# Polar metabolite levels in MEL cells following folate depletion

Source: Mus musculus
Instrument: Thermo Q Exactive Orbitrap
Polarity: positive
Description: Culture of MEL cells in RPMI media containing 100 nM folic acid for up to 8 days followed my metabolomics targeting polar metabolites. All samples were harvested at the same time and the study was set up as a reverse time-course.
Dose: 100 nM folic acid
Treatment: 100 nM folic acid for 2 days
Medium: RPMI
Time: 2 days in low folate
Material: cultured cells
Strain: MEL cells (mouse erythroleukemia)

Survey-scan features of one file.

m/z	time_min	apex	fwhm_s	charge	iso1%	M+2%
136.062	4.52	1.3e6	92	-	-	-
115.123	4.52	1.1e6	101	-	-	-
124.087	4.54	1.6e6	6	-	-	-
111.092	4.54	9.5e5	181	-	-	-
117.085	4.62	2.7e7	9	1	4	-
166.086	4.64	5.7e6	6	-	-	-
338.341	4.64	1.8e6	192	1	26	-
166.072	4.64	1.1e6	20	1	9	-
129.104	4.64	9.4e5	4	-	-	-
233.162	4.67	1.5e6	14	-	-	-
241.154	4.71	3.8e6	26	1	13	-
215.139	4.71	2.5e6	29	-	-	-
176.113	4.74	2.0e7	7	-	-	-
124.087	4.74	1.2e6	6	-	-	-
115.123	4.81	1.1e6	6	-	-	-
176.113	4.83	4.3e7	6	-	-	-
126.101	4.86	9.6e5	17	-	-	-
166.086	4.88	3.9e7	19	1	10	-
120.081	4.88	1.2e7	19	1	9	-
129.105	4.88	9.9e6	17	-	-	-
172.106	4.88	3.7e6	19	1	4	5
115.123	4.88	1.1e6	7	-	-	-
175.110	4.91	3.6e6	19	-	-	-
143.081	4.93	1.0e6	14	-	-	-
132.102	5.27	4.2e6	6	-	-	-
74.096	5.27	1.3e6	45	-	-	-
112.050	5.32	1.9e6	19	1	5	-
142.062	5.32	1.7e6	17	-	-	-
115.123	5.32	1.1e6	35	-	-	-
132.102	5.41	2.9e7	7	-	-	-
139.119	5.41	1.4e7	7	-	-	-
212.095	5.48	8.5e6	60	1	8	-
162.076	5.48	3.5e6	6	-	-	-
171.113	5.53	2.3e6	397	-	-	-
132.102	5.56	5.1e7	16	1	7	-
139.119	5.56	2.4e7	16	-	-	-
86.096	5.56	9.8e6	19	1	5	-
92.110	5.56	1.5e6	19	-	-	-
138.116	5.56	1.0e6	19	-	-	-
74.096	5.58	1.5e6	13	-	-	-
